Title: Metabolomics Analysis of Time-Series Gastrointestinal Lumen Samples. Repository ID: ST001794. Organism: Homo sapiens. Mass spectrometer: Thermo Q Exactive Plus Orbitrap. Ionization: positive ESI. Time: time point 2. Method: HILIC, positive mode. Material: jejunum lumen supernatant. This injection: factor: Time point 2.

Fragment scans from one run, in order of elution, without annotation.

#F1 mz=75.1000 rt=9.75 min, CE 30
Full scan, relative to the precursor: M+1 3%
75.100 = 100

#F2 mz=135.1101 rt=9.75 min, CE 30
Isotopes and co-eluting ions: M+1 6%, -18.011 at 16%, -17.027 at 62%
72.078 = 100
117.099 = 4
118.084 = 45
135.110 = 2

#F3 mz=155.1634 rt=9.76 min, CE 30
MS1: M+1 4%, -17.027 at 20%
90.118 = 3
91.125 = 11
137.153 = 3
138.137 = 100
155.164 = 18

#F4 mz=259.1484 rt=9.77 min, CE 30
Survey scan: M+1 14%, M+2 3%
174.993 = 26
199.901 = 100
215.025 = 40
220.242 = 28

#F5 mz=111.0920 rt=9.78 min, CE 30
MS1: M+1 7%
70.065 = 22
111.092 = 100

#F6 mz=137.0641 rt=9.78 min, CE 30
66.981 = 12
75.030 = 100
76.037 = 16
91.058 = 86

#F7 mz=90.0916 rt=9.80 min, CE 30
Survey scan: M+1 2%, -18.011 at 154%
72.081 = 100

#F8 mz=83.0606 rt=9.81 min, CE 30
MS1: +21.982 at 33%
56.050 = 1
83.061 = 100

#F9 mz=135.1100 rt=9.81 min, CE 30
61.506 = 12
69.594 = 10
72.078 = 100
73.065 = 17
73.455 = 11
118.083 = 26

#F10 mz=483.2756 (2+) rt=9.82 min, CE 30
84.081 = 4
85.333 = 2
86.097 = 27
102.055 = 3
129.103 = 2
130.050 = 3
136.076 = 25
148.061 = 17
172.933 = 2
201.245 = 3
219.099 = 14
235.145 = 9
360.235 = 4
365.225 = 10
395.749 = 7
396.250 = 3
409.751 = 8
410.251 = 3
419.239 = 2
471.305 = 3
483.276 = 100
523.298 = 7
634.369 = 17
635.371 = 2
747.452 = 8
792.892 = 2
829.855 = 2

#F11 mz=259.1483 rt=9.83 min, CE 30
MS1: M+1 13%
53.600 = 19
75.292 = 17
79.560 = 18
84.707 = 21
94.154 = 20
142.022 = 18
159.889 = 21
189.285 = 18
197.128 = 100
257.357 = 21

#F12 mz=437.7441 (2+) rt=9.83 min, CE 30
67.382 = 2
70.065 = 85
98.061 = 5
126.055 = 11
127.087 = 100
128.091 = 3
129.102 = 17
147.077 = 4
155.082 = 82
167.118 = 3
186.125 = 6
192.082 = 3
193.776 = 3
195.114 = 5
238.291 = 3
244.130 = 27
252.135 = 12
257.772 = 2
283.179 = 20
312.179 = 13
360.709 = 18
380.230 = 22
477.285 = 3
526.299 = 4
623.353 = 42
624.348 = 11
720.405 = 45
721.402 = 13

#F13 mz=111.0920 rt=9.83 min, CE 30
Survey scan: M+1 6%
70.065 = 22
111.092 = 100

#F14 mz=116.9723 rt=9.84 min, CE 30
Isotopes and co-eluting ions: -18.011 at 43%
58.065 = 86
72.077 = 45
73.084 = 20
100.112 = 100

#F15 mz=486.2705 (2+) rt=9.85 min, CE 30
70.065 = 85
97.312 = 3
98.060 = 6
126.055 = 14
127.087 = 83
129.103 = 14
155.082 = 100
167.119 = 4
186.123 = 4
195.114 = 4
244.130 = 21
252.136 = 22
259.681 = 3
283.177 = 17
312.180 = 6
380.230 = 22
409.232 = 36
409.735 = 6
477.282 = 6
486.269 = 16
526.299 = 5
623.353 = 28
624.352 = 4
720.404 = 44
721.405 = 6
817.461 = 41
818.456 = 6
874.620 = 4

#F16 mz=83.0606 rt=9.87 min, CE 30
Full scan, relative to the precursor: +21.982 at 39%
56.050 = 3
83.061 = 100

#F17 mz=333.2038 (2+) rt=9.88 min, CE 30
55.055 = 3
61.145 = 2
72.081 = 43
76.490 = 2
79.950 = 2
84.081 = 30
120.081 = 13
129.103 = 100
166.086 = 3
167.302 = 2
186.123 = 4
273.158 = 4
283.669 = 4
294.182 = 3
391.298 = 2
438.235 = 17
566.331 = 10
582.582 = 2

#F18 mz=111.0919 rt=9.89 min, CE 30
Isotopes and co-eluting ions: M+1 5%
70.065 = 21
111.092 = 100

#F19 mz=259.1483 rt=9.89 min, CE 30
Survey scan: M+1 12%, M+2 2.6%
53.509 = 96
59.872 = 89
62.373 = 99
94.670 = 85
117.009 = 100
162.660 = 99

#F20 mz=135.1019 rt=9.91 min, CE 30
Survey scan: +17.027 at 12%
60.674 = 100

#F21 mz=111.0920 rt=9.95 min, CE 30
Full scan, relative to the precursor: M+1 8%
70.065 = 21
111.092 = 100

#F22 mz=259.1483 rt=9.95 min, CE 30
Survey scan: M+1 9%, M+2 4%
53.843 = 93
79.346 = 100
93.434 = 78
95.115 = 95
95.122 = 97
139.496 = 100
141.855 = 79
232.632 = 89

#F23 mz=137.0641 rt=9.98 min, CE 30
75.030 = 49
75.055 = 26
91.058 = 100

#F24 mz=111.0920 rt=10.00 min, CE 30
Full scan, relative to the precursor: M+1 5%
70.065 = 21
111.092 = 100

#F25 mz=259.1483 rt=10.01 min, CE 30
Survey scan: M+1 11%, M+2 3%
79.673 = 83
101.380 = 81
175.344 = 94
187.283 = 92
202.535 = 100

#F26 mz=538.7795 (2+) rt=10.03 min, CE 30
91.962 = 5
96.919 = 5
127.087 = 100
129.103 = 8
155.082 = 83
212.106 = 5
213.112 = 6
214.498 = 6
217.048 = 6
226.120 = 13
244.130 = 23
313.974 = 6
413.215 = 9
461.742 = 35
462.243 = 9
538.781 = 67
600.309 = 6
679.347 = 7
786.370 = 6
825.421 = 25
922.480 = 42
923.472 = 12

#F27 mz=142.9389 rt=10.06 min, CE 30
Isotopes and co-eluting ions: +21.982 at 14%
72.081 = 48
74.605 = 26
95.049 = 50
100.113 = 100

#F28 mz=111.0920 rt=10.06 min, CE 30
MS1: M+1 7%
70.065 = 22
111.092 = 100

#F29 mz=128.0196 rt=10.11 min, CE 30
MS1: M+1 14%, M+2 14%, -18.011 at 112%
66.414 = 82
118.036 = 100

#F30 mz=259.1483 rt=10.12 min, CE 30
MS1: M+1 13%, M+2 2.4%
167.309 = 78
180.933 = 95
185.816 = 74
202.528 = 100
236.860 = 80

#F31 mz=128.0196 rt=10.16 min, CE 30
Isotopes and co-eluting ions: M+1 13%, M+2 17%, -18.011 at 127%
58.570 = 89
68.814 = 100
85.918 = 93
91.545 = 99
112.280 = 95
112.350 = 93
114.595 = 100

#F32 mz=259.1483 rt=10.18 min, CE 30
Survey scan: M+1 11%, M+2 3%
61.132 = 61
79.624 = 61
91.758 = 82
141.300 = 75
172.975 = 66
202.527 = 100
253.934 = 100

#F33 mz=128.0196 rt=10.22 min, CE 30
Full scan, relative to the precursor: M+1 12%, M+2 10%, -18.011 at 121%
69.743 = 100

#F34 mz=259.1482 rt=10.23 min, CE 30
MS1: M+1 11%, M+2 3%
58.900 = 91
76.889 = 88
179.974 = 92
227.850 = 100

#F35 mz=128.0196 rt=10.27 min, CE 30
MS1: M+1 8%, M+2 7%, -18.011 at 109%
51.186 = 74
51.835 = 92
57.909 = 100
69.214 = 73
69.657 = 79
72.458 = 86
79.812 = 76
100.243 = 86

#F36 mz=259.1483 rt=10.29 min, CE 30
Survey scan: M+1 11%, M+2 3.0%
63.988 = 43
113.920 = 42
200.760 = 58
201.009 = 100

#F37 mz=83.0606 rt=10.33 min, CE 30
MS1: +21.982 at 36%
56.050 = 1
83.061 = 100

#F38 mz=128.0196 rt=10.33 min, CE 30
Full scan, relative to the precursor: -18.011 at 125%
51.641 = 83
59.650 = 100
101.506 = 83

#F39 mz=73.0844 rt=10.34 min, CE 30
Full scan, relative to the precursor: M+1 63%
53.480 = 3
73.084 = 100

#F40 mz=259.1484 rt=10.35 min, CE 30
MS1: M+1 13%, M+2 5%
65.997 = 72
77.626 = 84
95.411 = 90
121.267 = 89
161.599 = 75
161.736 = 79
176.929 = 95
254.879 = 100

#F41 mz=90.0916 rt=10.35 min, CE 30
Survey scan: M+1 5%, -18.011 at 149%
90.038 = 71
90.091 = 100

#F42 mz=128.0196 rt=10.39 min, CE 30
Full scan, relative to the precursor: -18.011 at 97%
54.765 = 85
72.544 = 95
84.913 = 100
122.201 = 92

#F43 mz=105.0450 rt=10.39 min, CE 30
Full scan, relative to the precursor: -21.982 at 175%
53.570 = 94
54.310 = 91
65.618 = 100
83.227 = 87
90.522 = 90

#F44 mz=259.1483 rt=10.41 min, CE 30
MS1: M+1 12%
69.049 = 48
89.382 = 46
132.778 = 52
139.618 = 54
215.902 = 100
253.881 = 95

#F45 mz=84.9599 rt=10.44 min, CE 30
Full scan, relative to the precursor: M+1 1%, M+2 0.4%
56.965 = 89
71.952 = 15
84.960 = 100

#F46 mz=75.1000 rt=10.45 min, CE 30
75.056 = 1
75.100 = 100

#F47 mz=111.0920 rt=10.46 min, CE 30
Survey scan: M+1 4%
70.065 = 22
111.092 = 100

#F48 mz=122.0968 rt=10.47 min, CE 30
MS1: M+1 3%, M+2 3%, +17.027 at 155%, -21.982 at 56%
79.054 = 1
122.097 = 100

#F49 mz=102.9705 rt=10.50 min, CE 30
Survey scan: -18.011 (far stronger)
75.902 = 88
80.047 = 82
93.023 = 100

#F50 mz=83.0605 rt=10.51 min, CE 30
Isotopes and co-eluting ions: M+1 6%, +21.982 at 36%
55.055 = 1
83.061 = 100

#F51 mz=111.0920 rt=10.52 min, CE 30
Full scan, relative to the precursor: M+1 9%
70.065 = 22
111.092 = 100
